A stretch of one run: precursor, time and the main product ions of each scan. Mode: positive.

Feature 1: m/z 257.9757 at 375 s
mz: [134.9544, 101.9460, 150.9508, 152.9650, 178.9438, 151.9219, 162.9537, 125.0108, 142.1089, 148.0880, 123.9404, 132.9366, 89.9410, 135.8936, 179.9460, 154.9440, 164.9441, 119.0338, 113.9617, 71.9300, 105.0698, 148.9747, 163.8877, 98.9031, 187.9533, 178.9101, 182.9547, 196.9180]
intensity: [1000, 210, 209, 184, 170, 122, 117, 113, 113, 111, 109, 109, 108, 108, 108, 106, 106, 104, 103, 101, 99, 99, 99, 98, 98, 96, 96, 96]

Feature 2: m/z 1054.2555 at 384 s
mz: [100.1119, 409.2350, 668.0126, 349.2111, 410.2408, 669.0193, 101.1146, 427.2392, 350.2186, 368.2340, 428.2424, 367.2171, 413.2684, 387.2550, 411.2321]
intensity: [1000, 427, 282, 178, 153, 79, 77, 69, 66, 47, 43, 36, 35, 33, 30]

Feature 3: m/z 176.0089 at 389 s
mz: [116.0046, 108.9946, 125.0127, 101.0023, 97.9959, 117.0070, 107.0017, 100.9789, 137.9968, 107.9884, 136.0467, 152.9906, 109.9883, 118.0017, 115.9741, 126.0109, 119.0167, 138.9465, 113.0195, 156.0275, 99.9936, 135.0908, 118.0449, 119.9187, 168.9229, 141.9196, 110.9892, 118.9668]
intensity: [1000, 436, 295, 258, 257, 179, 172, 122, 122, 118, 113, 103, 101, 98, 96, 94, 93, 91, 86, 84, 83, 83, 79, 65, 63, 61, 56, 56]

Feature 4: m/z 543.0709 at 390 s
mz: [541.0745, 543.0719, 406.0734, 404.0825, 400.2059, 481.1591, 477.1497, 419.1441, 417.0498, 268.8070, 445.9572, 316.1581, 355.7855, 164.9243, 240.0147, 323.0205, 180.9904, 337.1123, 397.0990, 434.0729, 505.1197, 323.6532, 414.0479, 324.0861, 183.9874, 197.0940, 197.9769, 364.8797]
intensity: [1000, 817, 136, 135, 84, 80, 78, 76, 68, 64, 64, 63, 63, 62, 62, 62, 60, 59, 59, 59, 59, 57, 57, 56, 55, 54, 54, 54]

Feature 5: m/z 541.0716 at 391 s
mz: [541.0719, 404.0709, 479.1731, 351.0205, 127.1158, 461.1938, 159.1218, 367.1386, 472.4599, 313.1359, 403.1939, 119.0838, 184.1060, 215.9792, 220.9419, 229.1185, 481.1676, 122.0942, 335.2169, 112.1188, 507.0872, 228.0996, 399.4862, 392.0867, 490.0737, 136.9688, 232.0923, 267.0518]
intensity: [1000, 101, 89, 86, 63, 59, 58, 58, 58, 57, 57, 56, 55, 54, 54, 54, 54, 53, 53, 52, 52, 52, 52, 50, 50, 49, 49, 49]

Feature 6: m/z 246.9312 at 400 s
mz: [168.9164, 153.8935, 171.9045, 186.9278, 170.9136, 90.9032, 155.8901, 152.9508, 92.9015, 173.8980, 188.9243, 124.0877, 191.9095, 78.0137, 170.8576, 189.9108, 108.9144, 204.9375, 151.8970, 132.0625, 125.0853, 202.9984, 170.9531, 92.9192, 120.9153, 156.8953, 126.9253, 231.9103]
intensity: [1000, 847, 527, 423, 384, 333, 302, 301, 226, 194, 160, 149, 127, 123, 123, 121, 116, 105, 103, 101, 97, 87, 86, 81, 81, 80, 79, 79]

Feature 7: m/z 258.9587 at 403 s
mz: [184.0988, 134.9549, 179.9720, 135.9574, 152.9643, 101.9502, 183.0916, 166.0670, 84.9607, 104.9305, 177.9304, 136.9510, 89.9406, 107.9256, 135.0514, 164.8932, 144.0773, 132.9396, 157.0895, 98.9052, 140.8274, 207.9480, 150.9551, 54.9129, 119.9619, 163.8861, 169.0920, 106.9263]
intensity: [1000, 405, 241, 237, 218, 212, 191, 142, 135, 133, 133, 131, 129, 127, 127, 127, 119, 117, 117, 112, 112, 112, 108, 104, 104, 104, 104, 103]

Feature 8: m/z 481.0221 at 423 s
mz: [235.0154, 247.0148, 236.0167, 248.0190, 237.0110, 249.0106, 220.0020]
intensity: [1000, 595, 126, 75, 60, 40, 34]

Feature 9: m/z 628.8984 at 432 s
mz: [628.8956, 550.8363, 210.1480, 572.8594, 522.3223, 551.3455, 607.4007, 620.3970, 619.8827, 224.1647, 597.8827, 621.4125, 606.8862, 106.0095, 444.3049, 126.0914, 458.7896, 479.3253, 515.3380, 110.1218, 573.3577, 598.3639, 402.7610, 486.8085, 156.1195, 156.1418, 474.8096, 607.7343]
intensity: [1000, 627, 494, 367, 351, 341, 313, 265, 262, 255, 253, 253, 248, 198, 198, 191, 189, 189, 189, 186, 186, 184, 179, 174, 172, 172, 172, 172]

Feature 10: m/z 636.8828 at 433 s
mz: [224.1655, 210.1495, 100.1131, 606.3663, 558.8250, 571.8255, 624.3139, 297.1622, 182.1195, 211.1495, 572.3433, 560.3450, 605.8682, 557.8229, 615.3739, 495.2816, 225.1728, 559.3250, 439.7533, 507.7862, 438.2511, 375.2027, 494.8007, 405.2206, 450.2510, 563.8376, 369.7145, 438.7554]
intensity: [1000, 321, 256, 256, 233, 221, 175, 173, 171, 170, 168, 167, 167, 165, 165, 160, 159, 151, 148, 143, 141, 138, 133, 132, 127, 127, 125, 125]

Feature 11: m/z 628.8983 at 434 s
mz: [628.8973, 210.1504, 550.8439, 100.1100, 551.3320, 572.8528, 606.8789, 575.8614, 573.3575, 573.8541, 182.1165, 607.3752, 522.8361, 167.1011, 525.3433, 593.9007, 607.8867, 523.3460, 549.8577, 620.8896, 415.7365, 453.2650, 576.3479, 411.2777, 101.1160, 136.1117, 597.8840, 614.8994]
intensity: [1000, 381, 347, 310, 299, 289, 286, 270, 248, 233, 198, 196, 172, 167, 167, 166, 166, 153, 151, 146, 140, 133, 133, 122, 121, 119, 116, 116]

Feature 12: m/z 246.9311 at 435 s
mz: [168.9168, 171.9066, 153.8951, 124.0848, 186.9258, 170.9136, 155.8910, 173.9004, 152.9471, 188.9252, 154.8874, 186.9574, 185.9666, 92.8982, 188.9606, 125.0901, 107.0600, 108.9152, 104.1287, 116.9997, 170.9508, 158.9489, 184.9324, 149.9373, 202.1102, 188.8923, 213.9653, 203.8925]
intensity: [1000, 557, 546, 533, 523, 313, 287, 255, 230, 214, 158, 145, 141, 133, 131, 125, 123, 123, 117, 117, 117, 115, 115, 109, 107, 105, 103, 99]

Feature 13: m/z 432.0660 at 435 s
mz: [432.0661, 404.0686, 406.0692, 405.0717, 407.0766, 295.0601, 351.1747, 320.0581, 369.0956, 355.1859, 296.0677, 404.1448, 150.9492, 278.0610, 353.1818, 255.0653, 215.0368, 286.0991, 268.0575, 415.0605, 327.1892, 338.1815, 406.7507, 429.3093, 335.1900, 132.9734, 259.0829, 323.2707]
intensity: [1000, 641, 461, 185, 105, 88, 70, 56, 55, 54, 53, 53, 49, 46, 46, 44, 44, 44, 43, 43, 43, 43, 40, 39, 37, 36, 36, 36]

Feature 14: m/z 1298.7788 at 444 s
mz: [1240.8214, 1241.8223, 1242.8281, 1298.7732, 1100.6635, 1107.6793, 1106.6965, 1241.1110, 1101.7648, 1101.6646, 1243.8259, 1104.7172, 575.3852, 1105.6622, 1084.7227, 337.1742, 581.3565, 960.5720, 368.1868, 918.4273, 637.8853, 449.2880, 638.3925, 1224.8884, 1150.6841, 1295.1724, 676.0868, 725.1306]
intensity: [1000, 704, 520, 233, 130, 113, 111, 80, 75, 74, 71, 65, 63, 59, 57, 53, 52, 49, 48, 48, 47, 44, 44, 44, 44, 44, 43, 43]

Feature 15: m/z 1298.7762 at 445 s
mz: [1240.8214, 1241.8209, 1242.8235, 1298.7758, 1106.6837, 1100.6700, 1107.6790, 1102.6849, 1243.8486, 1243.8232, 444.2667, 1242.0625, 1101.6697, 250.1095, 256.8221, 323.1990, 1213.7333, 1280.7965, 789.8024, 838.1996, 859.9039, 142.0806, 265.1235, 1241.9648, 1224.3876, 1241.6644, 821.5635, 892.6865]
intensity: [1000, 753, 273, 243, 114, 114, 112, 95, 87, 69, 63, 56, 54, 52, 52, 52, 52, 52, 52, 52, 52, 51, 51, 48, 47, 47, 46, 46]

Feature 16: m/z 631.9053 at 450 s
mz: [631.9066, 629.3961, 573.3527, 182.1136, 210.1477, 551.8419, 575.8580, 628.9035, 606.8741, 623.4139, 551.3514, 523.3400, 522.8303, 486.8082, 629.9083, 480.2697, 224.1603, 609.8969, 619.8826, 597.8697, 284.1528, 522.3490, 607.3963, 607.8857, 315.1795, 546.3582, 373.7310, 154.0869]
intensity: [1000, 490, 362, 300, 300, 266, 250, 225, 206, 203, 201, 197, 193, 191, 188, 184, 176, 171, 169, 163, 161, 158, 158, 156, 154, 152, 148, 146]

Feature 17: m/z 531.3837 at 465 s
mz: [531.3853, 85.1018, 183.1119, 104.0110, 255.1619, 200.0466, 265.1786, 492.1400, 317.6549, 430.1594, 188.0789, 224.8300, 315.2079, 373.2239, 368.9808, 228.9621, 240.9241, 398.7277, 170.9987, 334.7839, 402.8548, 511.2186, 177.0988, 411.2654, 133.0811, 391.2212, 206.8973, 171.0585]
intensity: [1000, 155, 139, 132, 127, 122, 117, 117, 113, 111, 110, 108, 106, 106, 104, 103, 103, 103, 101, 101, 99, 99, 96, 92, 90, 90, 89, 87]

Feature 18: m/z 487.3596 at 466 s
mz: [487.3599, 82.9461, 425.2957, 201.1516, 202.9418, 112.1102, 328.0058, 208.8578, 406.8467, 266.7770, 140.9573, 261.1283, 195.0341, 485.0040, 221.9951, 239.0578, 449.0807, 476.1921, 136.9711, 150.9516, 447.2258, 453.6769, 414.9341, 346.2472, 346.8393, 485.0976, 140.0665, 167.9914]
intensity: [1000, 114, 88, 82, 80, 79, 79, 76, 76, 74, 73, 73, 71, 71, 69, 69, 69, 69, 67, 65, 65, 65, 62, 61, 61, 61, 60, 60]

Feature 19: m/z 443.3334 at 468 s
mz: [443.3341, 383.1448, 347.2577, 381.1654, 329.2565, 361.1110, 89.9387, 211.1134, 164.9877, 187.0252, 187.0443, 299.0956, 343.1395, 396.7691, 249.8769, 203.0208, 131.0024, 247.0442, 109.0645, 162.9487, 407.2637, 229.0764, 437.8416, 199.0552, 306.1433, 401.1767, 183.0098, 205.9833]
intensity: [1000, 75, 66, 64, 62, 57, 56, 55, 54, 54, 54, 54, 54, 54, 54, 53, 52, 49, 48, 48, 48, 47, 47, 46, 46, 46, 44, 44]

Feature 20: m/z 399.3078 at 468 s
mz: [399.3068, 379.1582, 361.1503, 184.9864, 318.1610, 337.9814, 116.9716, 206.0746, 264.9458, 247.9293, 331.9455, 377.6767, 244.8681, 353.9578, 237.1161, 133.9725, 151.0224, 172.8703, 107.0456, 147.0063, 115.9612, 218.8548, 275.3387, 319.1606, 169.9760, 99.9936, 193.1978, 312.9952]
intensity: [1000, 111, 46, 32, 32, 32, 31, 31, 28, 28, 28, 27, 27, 27, 27, 26, 26, 26, 26, 26, 25, 25, 25, 25, 24, 24, 24, 24]

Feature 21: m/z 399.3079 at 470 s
mz: [399.3080, 379.1519, 319.1625, 299.1298, 107.0888, 134.1036, 73.9437, 274.1524, 319.8626, 90.9473, 135.0861, 281.1150, 156.9875, 177.1627, 382.1486, 117.9563, 119.0860, 152.9488, 182.1529, 357.0389, 259.0796, 283.1345, 311.1341, 373.9655, 135.1139, 227.9315, 317.9810, 134.9538]
intensity: [1000, 231, 215, 181, 171, 155, 135, 133, 133, 131, 127, 127, 125, 125, 125, 123, 121, 119, 119, 119, 117, 117, 115, 115, 113, 113, 113, 111]

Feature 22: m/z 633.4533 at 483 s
mz: [633.4527, 158.9665, 226.9504, 101.0081, 175.0414, 533.0812, 134.9984, 388.1801, 301.0484, 596.2818, 354.2629, 258.9037, 312.8091, 487.0730, 218.9373, 222.1315, 243.0580, 305.2434, 500.7820, 521.9725, 185.8934, 325.1357, 360.0354, 518.8343, 241.8910, 249.1032, 323.0171, 385.2286]
intensity: [1000, 79, 73, 61, 57, 50, 49, 47, 44, 41, 40, 39, 39, 39, 38, 38, 38, 38, 38, 38, 37, 37, 37, 37, 37, 37, 37, 37]

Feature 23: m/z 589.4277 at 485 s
mz: [589.4276, 343.2183, 101.0041, 331.9204, 106.0668, 156.9491, 184.8913, 111.0437, 305.1322, 201.0674, 192.9908, 586.0591, 289.3371, 135.0885, 587.3014, 221.0015, 124.1214, 189.0153, 330.2420, 475.1908, 198.0693, 132.9875, 206.9976, 397.0229, 558.0106, 311.2675, 555.8228, 315.8578]
intensity: [1000, 71, 62, 56, 54, 50, 49, 48, 44, 44, 42, 41, 41, 39, 39, 38, 37, 37, 37, 37, 36, 36, 36, 36, 36, 35, 35, 34]

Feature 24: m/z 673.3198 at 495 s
mz: [261.1455, 262.1521, 290.1482, 542.1937, 570.3120, 249.9242, 243.1318, 357.0202, 225.0117, 399.8123, 449.2082, 380.2852, 511.7313, 207.1389, 119.0449, 156.9427, 269.0874, 289.1363, 407.1687, 439.0364, 460.8227, 376.0676, 274.8870, 233.0135, 372.2952, 403.1742, 481.8265, 605.1296]
intensity: [1000, 431, 164, 148, 148, 142, 136, 134, 132, 130, 130, 125, 125, 123, 119, 117, 117, 115, 115, 115, 115, 113, 109, 107, 107, 107, 107, 107]

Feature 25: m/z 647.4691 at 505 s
mz: [647.4681, 100.1110, 199.9651, 244.8526, 250.1537, 471.0967, 249.9336, 379.2664, 337.2401, 353.8421, 372.8225, 275.8503, 156.9452, 305.2467, 366.1415, 368.7938, 184.9135, 492.7180, 303.9457, 498.8974, 572.9515, 346.8770, 397.9423, 132.9872, 147.0040, 313.2100, 330.1516, 133.9771]
intensity: [1000, 107, 103, 101, 101, 98, 95, 94, 92, 92, 89, 84, 83, 83, 83, 83, 81, 81, 80, 78, 78, 77, 77, 75, 75, 75, 75, 74]

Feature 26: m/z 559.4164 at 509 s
mz: [559.4155, 498.3205, 233.1444, 344.7546, 219.0992, 223.8831, 536.2714, 284.7935, 211.9955, 343.9246, 346.8914, 429.0308, 262.0062, 300.0524, 342.2419, 299.0753, 204.8950, 265.2530, 404.7606, 525.3977, 302.0599, 77.1051, 198.8619, 126.9770, 527.1083, 158.9966, 267.0305, 395.2029]
intensity: [1000, 38, 38, 37, 34, 33, 33, 32, 31, 31, 31, 31, 30, 29, 29, 29, 28, 28, 28, 28, 28, 27, 27, 27, 27, 26, 26, 26]

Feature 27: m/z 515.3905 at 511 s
mz: [515.3906, 291.2339, 262.1317, 109.1040, 218.9608, 367.3294, 157.9880, 449.9207, 376.0562, 143.0777, 212.8995, 411.1891, 406.2538, 211.1569, 403.3699, 240.9119, 441.2387, 193.1924, 355.7744, 107.9650, 170.0695, 172.1081, 177.1492, 513.3741, 262.8660, 305.9627, 330.9252, 367.7601]
intensity: [1000, 33, 32, 32, 30, 29, 28, 28, 28, 27, 27, 27, 27, 26, 26, 25, 25, 25, 25, 25, 24, 24, 24, 24, 23, 23, 23, 23]

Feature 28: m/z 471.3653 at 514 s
mz: [471.3658, 184.8892, 184.9893, 168.9838, 107.9681, 182.9481, 187.0091, 207.0634, 225.1222, 391.0800, 185.9504, 309.0234, 353.1732, 101.0680, 164.9189, 195.0621, 174.9888, 281.2151, 411.2657, 118.9235, 209.1138, 205.0146, 313.1690, 275.0817, 411.2173, 469.3759, 165.0210, 166.9830]
intensity: [1000, 125, 91, 75, 73, 73, 73, 71, 71, 71, 70, 68, 67, 65, 64, 62, 61, 61, 61, 60, 58, 57, 56, 55, 55, 55, 54, 54]

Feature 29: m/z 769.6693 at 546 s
mz: [769.6723, 213.0053, 229.0032, 197.0101, 194.9958, 214.9865, 263.0941, 180.9824, 231.0236, 198.9917, 248.9854, 625.0475, 247.0126, 449.2841, 196.9738, 164.9828, 182.9951, 221.0573, 179.0023, 268.0921, 180.0031, 107.9649, 201.0038, 217.0076, 265.0814, 325.2697, 327.2899, 424.2634]
intensity: [1000, 472, 367, 356, 332, 266, 245, 225, 216, 214, 186, 183, 177, 177, 170, 168, 164, 164, 159, 157, 155, 151, 148, 142, 142, 140, 140, 140]

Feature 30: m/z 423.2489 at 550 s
mz: [189.0054, 170.9959, 174.9898, 185.0106, 158.9941, 191.0009, 156.9769, 157.0117, 179.0018, 195.0676, 293.1264, 172.9922, 145.0146, 243.0880, 187.0265, 213.0418, 181.0526, 155.0174, 127.0054, 183.0287, 199.0262, 361.2035, 173.0138, 184.9821, 203.0198, 116.9814, 227.0568, 141.0195]
intensity: [1000, 652, 605, 509, 450, 403, 395, 384, 346, 314, 291, 285, 274, 270, 257, 257, 252, 245, 217, 208, 208, 204, 202, 195, 191, 188, 188, 186]

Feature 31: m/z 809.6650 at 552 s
mz: [809.6664, 776.3143, 369.0852, 663.2905, 777.3197, 748.3171, 662.2832, 749.3218, 384.0934, 778.3259, 716.2923, 722.2845, 750.3181, 606.2598, 385.0919, 690.3350, 507.1731, 329.2364, 718.2803, 342.1314, 388.2088, 771.6813, 564.7443, 429.1654, 676.3251, 135.1139, 488.1681, 717.2936]
intensity: [1000, 159, 86, 80, 74, 72, 55, 54, 41, 41, 40, 35, 31, 30, 30, 27, 26, 26, 25, 25, 25, 25, 23, 22, 22, 22, 22, 22]

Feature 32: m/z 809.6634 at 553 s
mz: [809.6644, 776.3122, 777.3207, 369.0869, 662.2779, 749.3248, 383.0890, 748.3190, 716.2924, 778.3256, 792.3471, 769.6701, 664.2809, 370.0842, 750.3296, 347.0966, 663.2873, 384.0899, 718.3040, 256.2556, 722.3021, 325.1646, 535.1569, 387.2122, 592.2885, 477.1208, 749.4182, 636.2252]
intensity: [1000, 357, 193, 167, 125, 104, 96, 93, 82, 70, 56, 55, 55, 53, 51, 49, 48, 46, 41, 41, 40, 38, 35, 34, 34, 32, 32, 31]

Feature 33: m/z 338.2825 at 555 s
mz: [338.2825, 134.0957, 257.2653, 256.2635, 278.1464, 267.2012, 200.8600, 93.8682, 109.1019, 266.1920, 300.0384, 125.0910, 158.1003, 213.1141, 212.2327, 257.1378, 254.1405, 279.0921, 201.1277, 296.1352, 136.1001, 154.1657, 334.1768, 89.0792, 218.8726, 336.1822, 124.1080, 172.9592]
intensity: [1000, 435, 126, 118, 78, 76, 75, 74, 74, 70, 68, 59, 58, 58, 57, 57, 56, 56, 55, 53, 52, 50, 49, 48, 48, 45, 44, 43]

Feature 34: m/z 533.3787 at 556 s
mz: [533.3779, 195.0996, 339.2907, 443.3487, 161.1343, 268.8752, 109.0976, 227.1638, 237.9771, 241.1833, 129.8876, 282.1525, 387.0018, 203.8717, 459.7393, 160.1139, 264.2245, 375.3546, 491.3465, 273.0575, 340.2952, 228.8599, 263.1012, 415.1407, 260.1237, 314.1640, 531.3768, 238.2130]
intensity: [1000, 215, 212, 134, 132, 98, 96, 93, 91, 89, 86, 85, 84, 77, 77, 74, 74, 73, 73, 71, 71, 70, 70, 68, 66, 66, 66, 64]

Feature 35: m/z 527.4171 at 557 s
mz: [402.3311, 321.2393, 527.4188, 403.3415, 322.2442, 384.3280, 184.8903, 339.2847, 507.4144, 419.0221, 177.0010, 109.0992, 191.8656, 312.0782, 271.0934, 279.2217, 206.9889, 525.2812, 182.8943, 260.9131, 193.0045, 303.2422, 116.9610, 177.1095, 263.8337, 322.8133, 166.0876, 233.8460]
intensity: [1000, 835, 468, 243, 238, 190, 133, 109, 105, 102, 89, 85, 83, 78, 77, 76, 74, 74, 73, 72, 71, 71, 70, 70, 68, 67, 66, 66]

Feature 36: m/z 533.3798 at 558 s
mz: [533.3799, 339.2871, 195.0995, 184.8885, 251.1310, 140.9668, 279.1719, 429.0718, 415.1287, 177.1650, 219.2109, 311.8148, 449.3937, 197.0606, 318.8112, 393.3121, 531.4647, 144.9863, 281.1817, 346.1807, 414.7885, 307.9549, 112.9835, 184.2005, 210.1960, 215.0280, 321.1083, 508.8080]
intensity: [1000, 137, 128, 110, 92, 84, 82, 68, 66, 64, 63, 62, 62, 61, 61, 61, 61, 60, 60, 60, 60, 59, 58, 57, 56, 53, 53, 52]

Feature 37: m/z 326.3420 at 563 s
mz: [326.3382, 311.0717, 120.0791, 269.1280, 235.8903, 280.1106, 168.1090, 284.2895, 287.0691, 150.0913, 295.1287, 180.0449, 256.2693, 196.1741, 286.0730, 252.1226, 277.9476, 222.8639, 264.0760, 97.0653, 172.9593, 256.1154, 295.1961, 105.9174, 116.1047, 122.0613, 216.8860, 251.9112]
intensity: [1000, 410, 351, 241, 217, 195, 185, 179, 158, 154, 154, 152, 150, 142, 140, 136, 134, 132, 132, 128, 128, 128, 128, 122, 122, 122, 122, 122]

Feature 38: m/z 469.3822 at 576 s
mz: [469.3835, 287.1758, 133.0972, 363.3699, 118.9689, 284.8121, 172.1158, 467.3528, 242.9495, 256.0169, 170.0072, 178.0817, 240.0948, 395.3529, 310.3036, 433.3029, 320.0831, 405.2365, 431.0877, 186.0994, 223.2053, 140.1489, 342.9445, 388.3562, 132.9849, 223.8770, 138.9395, 217.9118]
intensity: [1000, 182, 126, 107, 102, 98, 96, 93, 90, 90, 89, 84, 82, 82, 81, 81, 79, 79, 79, 78, 78, 76, 75, 75, 73, 73, 71, 71]

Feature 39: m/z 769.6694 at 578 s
mz: [769.6719, 194.9940, 197.0106, 213.0057, 229.0015, 210.9923, 179.0022, 435.2769, 214.0082, 247.0131, 198.9868, 182.9909, 180.9789, 297.0913, 214.9925, 231.0028, 211.9880, 232.9954, 267.0857, 419.0405, 215.9840, 164.9823, 767.4101, 196.9830, 199.0071, 199.9951, 130.8773, 358.3211]
intensity: [1000, 498, 469, 362, 313, 291, 278, 238, 204, 196, 191, 185, 182, 182, 178, 162, 158, 156, 147, 147, 135, 129, 129, 125, 124, 124, 120, 118]

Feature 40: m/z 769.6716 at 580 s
mz: [769.6732, 213.0047, 194.9958, 198.9944, 179.0013, 196.9760, 198.0087, 229.0029, 180.9794, 232.9953, 435.2788, 210.9909, 197.0126, 214.9853, 267.1005, 247.0137, 249.0723, 180.0025, 190.9031, 211.9878, 230.0035, 420.0415, 203.0892, 449.2899, 181.0025, 284.8183, 218.8638, 249.0231]
intensity: [1000, 340, 318, 264, 255, 226, 219, 216, 199, 197, 173, 170, 159, 149, 148, 140, 137, 131, 122, 119, 118, 116, 114, 107, 105, 103, 101, 100]

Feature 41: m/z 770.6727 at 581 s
mz: [770.6735, 436.2916, 229.0000, 197.0110, 247.0113, 198.9925, 213.0077, 196.9754, 281.1017, 194.9945, 164.9856, 182.9910, 180.9848, 435.2711, 210.9891, 268.0981, 517.3976, 282.1111, 680.2702, 235.0241, 451.3089, 235.0026, 267.0861, 284.8143, 98.1081, 261.1315, 261.0833, 470.2891]
intensity: [1000, 389, 360, 350, 329, 296, 251, 222, 222, 216, 200, 185, 181, 175, 171, 169, 169, 154, 154, 148, 148, 146, 144, 144, 142, 140, 134, 130]

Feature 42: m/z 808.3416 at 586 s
mz: [808.3325, 776.3133, 748.3210, 769.6641, 770.6682, 716.3279, 805.5930, 722.2771, 474.8218, 282.8205, 504.1723, 190.9165, 664.3392, 358.1551, 197.0075, 121.0267, 328.8485, 235.1120, 265.0942, 636.2424, 179.0085, 534.1548, 167.9938, 269.1164, 748.2450, 309.2116, 662.2874, 506.1703]
intensity: [1000, 304, 266, 217, 211, 189, 151, 143, 136, 134, 130, 128, 126, 125, 121, 119, 119, 117, 115, 115, 113, 111, 108, 108, 108, 102, 102, 100]

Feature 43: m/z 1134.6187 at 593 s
mz: [1134.6206, 493.3510, 1131.6719, 1085.6487, 344.2255, 1130.6661, 343.2214, 494.3501, 1086.6393, 1113.6506, 172.1386, 714.4349, 372.2212, 713.4249, 515.3123, 371.2098, 544.3378, 1084.6393, 1114.6328, 272.1502, 326.2076, 542.3101, 913.5614, 144.0971, 514.3019, 1129.6823, 914.5168, 1132.6750]
intensity: [1000, 218, 149, 146, 126, 116, 103, 101, 99, 97, 82, 79, 75, 68, 67, 64, 61, 58, 55, 49, 49, 49, 49, 48, 47, 47, 45, 45]

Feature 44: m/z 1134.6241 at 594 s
mz: [1134.6155, 714.4313, 154.1214, 1130.6600, 1086.6290, 1085.6592, 516.3119, 886.5414, 371.2236, 343.2244, 1132.6597, 172.1419, 1084.6549, 345.2308, 493.3536, 1113.6395, 173.1393, 887.5468, 297.1667, 462.4117, 1131.6542, 800.2118, 1114.6913, 1129.2140, 355.2046, 542.3652, 274.1559, 162.9053]
intensity: [1000, 126, 122, 115, 105, 97, 94, 84, 81, 77, 77, 71, 71, 69, 69, 66, 63, 63, 61, 60, 60, 59, 58, 58, 55, 55, 53, 52]

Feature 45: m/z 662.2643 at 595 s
mz: [493.3481, 494.3528, 349.2358, 327.2530, 495.3616, 90.9730, 121.0684, 320.2255, 201.2068, 207.1263, 603.4536, 127.1087, 114.0914, 187.1450, 192.1080, 249.1360, 463.3741, 127.1315, 168.0378, 363.1695, 552.3179, 240.8841, 257.1761, 351.2331, 475.3771, 118.0579, 162.9995, 219.1668]
intensity: [1000, 313, 229, 145, 96, 91, 82, 73, 72, 72, 70, 68, 66, 62, 62, 62, 62, 60, 60, 59, 59, 58, 58, 58, 58, 55, 55, 55]

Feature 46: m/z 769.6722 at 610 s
mz: [769.6694, 229.0006, 178.9996, 197.0121, 198.0060, 213.0062, 194.9946, 210.9916, 198.9879, 164.9815, 230.0001, 449.3059, 196.9741, 247.0106, 475.1955, 282.1067, 728.4869, 220.9216, 231.0200, 565.4064, 161.1118, 233.0489, 281.1553, 757.5356, 436.1177, 452.2671, 180.9848, 230.9968]
intensity: [1000, 396, 310, 298, 285, 281, 229, 218, 201, 189, 174, 174, 166, 166, 159, 145, 145, 141, 138, 136, 134, 134, 130, 130, 128, 128, 126, 126]

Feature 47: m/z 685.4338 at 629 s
mz: [685.4284, 402.1371, 557.2626, 652.1181, 385.1857, 609.3994, 262.9176, 683.5228, 227.0651, 514.5460, 471.4109, 429.2820, 647.9468, 221.1431, 384.2265, 314.9505, 609.0680, 133.0881, 627.5201, 371.1800, 467.3452, 359.2249, 407.1959, 480.0262, 612.4032, 300.0558, 198.8591, 648.8074]
intensity: [1000, 85, 81, 81, 72, 72, 70, 68, 65, 64, 63, 61, 57, 53, 53, 52, 52, 51, 51, 50, 50, 48, 46, 46, 46, 45, 44, 44]

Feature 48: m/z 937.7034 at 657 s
mz: [117.0907, 214.1542, 233.1723, 272.1973, 186.1266, 173.1550, 215.1388, 175.1341, 289.2343, 243.1745, 234.1739, 301.2143, 349.2551, 379.2563, 299.7315, 301.7206, 305.9655, 324.8947, 911.6309, 166.1256, 550.7246, 286.1935, 543.4102, 255.1488, 495.3239, 399.2694, 417.9882, 174.1400]
intensity: [1000, 782, 466, 460, 428, 398, 365, 346, 319, 311, 300, 294, 256, 248, 215, 204, 204, 202, 199, 196, 196, 193, 193, 191, 191, 188, 188, 185]

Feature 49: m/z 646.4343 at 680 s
mz: [577.4430, 405.2999, 578.4459, 383.3149, 384.3170, 155.1440, 137.1276, 580.5579, 617.2404, 95.0850, 404.9732, 579.5476, 385.3814, 531.0736, 453.7076, 406.2955, 601.0544, 229.1763, 343.2213, 115.0705, 275.2008, 407.3074, 603.0641, 569.4131, 323.2999, 580.4466, 346.9586, 581.3916]
intensity: [1000, 487, 383, 307, 188, 94, 77, 77, 63, 61, 60, 56, 54, 54, 53, 52, 52, 51, 51, 50, 50, 50, 48, 46, 44, 42, 41, 41]

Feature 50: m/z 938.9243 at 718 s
mz: [173.1532, 115.1104, 117.0890, 175.1323, 272.1992, 214.1547, 273.1889, 244.1679, 243.1721, 231.1932, 378.2445, 488.3472, 186.1221, 301.7339, 343.8983, 289.2505, 267.1829, 301.2197, 434.9470, 233.1764, 298.7452, 222.1431, 409.2720, 81.0434, 215.1502, 245.1788, 101.0975, 269.7158]
intensity: [1000, 406, 363, 360, 351, 296, 289, 241, 236, 224, 203, 193, 186, 184, 184, 179, 177, 177, 177, 174, 174, 167, 167, 165, 160, 153, 150, 150]

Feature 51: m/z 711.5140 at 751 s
mz: [643.5289, 644.5336, 645.5339, 645.6167, 573.1948, 643.4163, 219.1022, 117.0944, 144.0782, 326.0977, 664.4669, 709.4734, 648.0031, 526.0458, 328.2368, 647.2745, 277.2358, 592.0907, 130.8593, 709.3361, 708.5739, 640.2283, 647.3150, 647.7450, 647.5275, 327.2327, 542.3611, 666.5028]
intensity: [1000, 400, 94, 69, 65, 63, 62, 59, 59, 57, 57, 55, 50, 49, 48, 48, 44, 44, 40, 39, 37, 36, 35, 35, 34, 33, 33, 33]

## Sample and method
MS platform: maXis
Study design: A mixture of 137 standards at equimolar concentration was serially diluted 1:10 from 10 uM to 100 pM to build a calibration curve. Each sample was injected three times in positive mode, with blanks and solvent washes between runs.
Sample: material: 137 standards mixture; run type: standard; dose: 5uM; method: maXis, positive mode
Dataset: 137 Standards maXis No Background Positive
